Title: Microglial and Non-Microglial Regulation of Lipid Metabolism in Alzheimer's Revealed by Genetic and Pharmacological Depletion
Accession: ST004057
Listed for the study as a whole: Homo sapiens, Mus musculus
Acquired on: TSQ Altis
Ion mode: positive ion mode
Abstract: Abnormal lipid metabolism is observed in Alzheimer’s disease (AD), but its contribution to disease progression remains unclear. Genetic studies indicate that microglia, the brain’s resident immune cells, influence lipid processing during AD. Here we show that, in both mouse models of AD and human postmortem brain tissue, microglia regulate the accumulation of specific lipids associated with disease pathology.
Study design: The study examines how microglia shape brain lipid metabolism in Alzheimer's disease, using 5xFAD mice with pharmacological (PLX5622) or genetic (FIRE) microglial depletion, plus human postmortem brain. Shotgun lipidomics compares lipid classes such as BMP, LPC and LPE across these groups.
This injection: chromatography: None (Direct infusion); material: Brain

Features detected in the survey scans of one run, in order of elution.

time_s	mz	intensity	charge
38	990.7	3.1e5	-
38	910.0	3.1e5	-
38	947.7	3.0e5	-
38	619.7	2.8e5	-
38	632.7	3.3e5	-
38	943.5	3.0e5	-
38	551.6	3.0e5	-
38	744.2	2.9e5	-
38	963.9	2.4e5	-
38	527.7	2.1e5	-
39	858.0	3.4e5	-
39	691.1	3.4e5	-
39	629.8	2.7e5	-
39	985.7	2.2e5	-
39	581.6	1.9e5	-
39	978.3	3.8e5	-
39	518.8	3.6e5	-
39	645.0	3.4e5	-
39	917.5	3.4e5	-
39	593.0	3.2e5	-
39	977.1	2.9e5	-
39	986.9	2.7e5	-
39	726.1	2.6e5	-
39	975.9	2.4e5	-
39	644.0	2.3e5	-
39	998.9	2.3e5	-
39	664.2	2.2e5	-
39	925.1	2.2e5	-
39	598.2	2.1e5	-
40	974.3	3.7e5	-
40	981.7	3.5e5	-
40	953.4	3.4e5	-
40	948.4	3.2e5	-
40	978.6	3.2e5	-
40	684.4	2.9e5	-
40	625.4	2.9e5	-
40	665.0	2.8e5	-
40	620.3	2.7e5	-
40	946.9	2.7e5	-
40	557.6	2.7e5	-
40	583.2	3.7e5	-
40	882.1	3.5e5	-
40	611.4	3.5e5	-
40	561.7	3.3e5	-
40	642.9	3.2e5	-
40	709.1	3.1e5	-
40	816.9	2.9e5	-
40	907.2	2.8e5	-
40	970.8	2.8e5	-
40	996.0	2.6e5	-
40	985.3	2.5e5	-
40	707.8	2.3e5	-
40	638.3	2.0e5	-
40	506.0	1.8e5	-
41	671.2	3.1e5	-
41	855.2	2.7e5	-
41	927.0	2.4e5	-
41	916.1	3.5e5	-
41	683.7	3.1e5	-
41	874.9	2.7e5	-
41	885.0	2.6e5	-
42	893.8	3.2e5	-
42	553.7	3.1e5	-
42	994.0	3.1e5	-
42	911.2	3.0e5	-
42	893.1	2.9e5	-
42	988.6	2.6e5	-
42	877.9	3.7e5	-
42	614.7	3.5e5	-
42	997.1	3.5e5	1
42	530.9	3.4e5	-
42	641.4	3.4e5	-
42	558.8	3.2e5	-
42	655.2	3.2e5	-
42	637.0	3.1e5	-
42	973.0	3.0e5	-
42	871.0	2.9e5	-
42	982.8	2.9e5	-
42	718.0	2.5e5	-
42	939.8	2.4e5	-
42	971.8	2.3e5	-
43	606.7	3.1e5	-
43	884.0	2.8e5	-
43	986.5	2.4e5	-
43	697.6	3.8e5	-
43	884.3	3.6e5	-
43	981.2	3.3e5	-
43	917.1	3.2e5	-
43	666.3	3.1e5	-
43	655.9	3.1e5	-
43	928.6	3.0e5	-
43	960.1	2.8e5	-
44	599.4	3.8e5	-
44	904.5	3.7e5	-
44	629.1	3.6e5	-
44	829.4	3.6e5	-
44	942.5	3.5e5	-
44	973.5	3.4e5	-
44	640.5	3.3e5	-
44	522.3	3.3e5	-
44	944.0	3.2e5	-
44	506.7	3.2e5	-
44	925.5	3.2e5	-
44	610.3	3.2e5	-
44	586.1	3.1e5	-
44	915.2	3.0e5	-
44	821.9	3.0e5	-
44	664.5	3.0e5	-
44	524.2	2.9e5	-
44	726.2	2.7e5	-
44	508.8	3.6e5	-
44	668.3	3.6e5	-
44	569.0	3.5e5	-
44	552.5	3.5e5	-
44	642.0	3.3e5	-
44	889.0	3.3e5	-
44	931.6	3.2e5	-
44	967.0	3.2e5	-
44	646.3	3.2e5	-
44	772.0	3.0e5	-
44	637.9	2.9e5	-
44	714.2	2.8e5	-
45	936.5	3.7e5	-
45	922.4	3.7e5	-
45	872.4	3.7e5	-
45	514.0	3.6e5	-
45	930.1	3.6e5	-
45	663.8	3.5e5	-
45	953.8	3.3e5	-
45	828.8	3.3e5	-
45	892.7	3.1e5	-
45	938.0	3.1e5	-
45	986.1	3.0e5	-
45	639.2	3.0e5	-
45	595.1	3.0e5	-
45	752.1	2.8e5	-
45	622.9	2.8e5	-
45	565.6	2.7e5	-
45	609.9	2.2e5	-
45	577.0	3.6e5	-
45	553.3	3.5e5	-
45	990.6	3.2e5	-
45	957.9	3.1e5	-
45	687.0	3.0e5	-
45	967.2	3.0e5	-
45	634.6	2.9e5	-
45	608.8	2.6e5	-
45	684.0	2.3e5	-
46	959.3	3.8e5	-
46	992.5	3.6e5	-
46	918.8	3.6e5	-
46	899.2	3.5e5	-
46	602.7	3.3e5	-
46	988.2	3.2e5	-
46	665.4	3.1e5	-
46	528.4	3.0e5	-
46	957.0	3.0e5	-
46	699.8	2.9e5	-
46	520.3	2.6e5	-
46	713.8	2.6e5	-
46	983.2	2.2e5	-
46	707.4	3.6e5	-
46	867.9	3.4e5	-
46	564.3	3.3e5	-
46	597.3	3.3e5	-
46	654.5	3.1e5	-
46	551.1	3.1e5	-
46	626.4	3.1e5	-
46	541.5	2.8e5	-
46	624.7	2.5e5	-
46	677.9	2.5e5	-
46	606.1	2.4e5	-
46	621.9	2.0e5	-
47	757.7	3.7e5	-
47	747.9	3.3e5	-
47	731.6	3.3e5	-
47	604.8	3.1e5	-
47	953.1	3.1e5	-
47	591.9	2.9e5	-
47	512.2	2.8e5	-
47	531.9	2.5e5	-
47	524.9	3.7e5	-
47	990.3	3.6e5	-
47	885.9	2.9e5	-
47	508.3	2.9e5	-
47	947.7	2.6e5	-
47	623.8	2.4e5	-
48	516.3	3.7e5	-
48	601.8	3.3e5	-
48	536.1	3.2e5	-
48	933.9	3.1e5	-
48	728.9	3.0e5	-
48	925.9	2.9e5	-
48	777.3	2.9e5	-
48	952.0	2.9e5	-
48	619.0	2.8e5	-
48	580.3	2.5e5	-
48	638.4	2.4e5	-
48	508.0	2.3e5	-
48	551.4	3.4e5	-
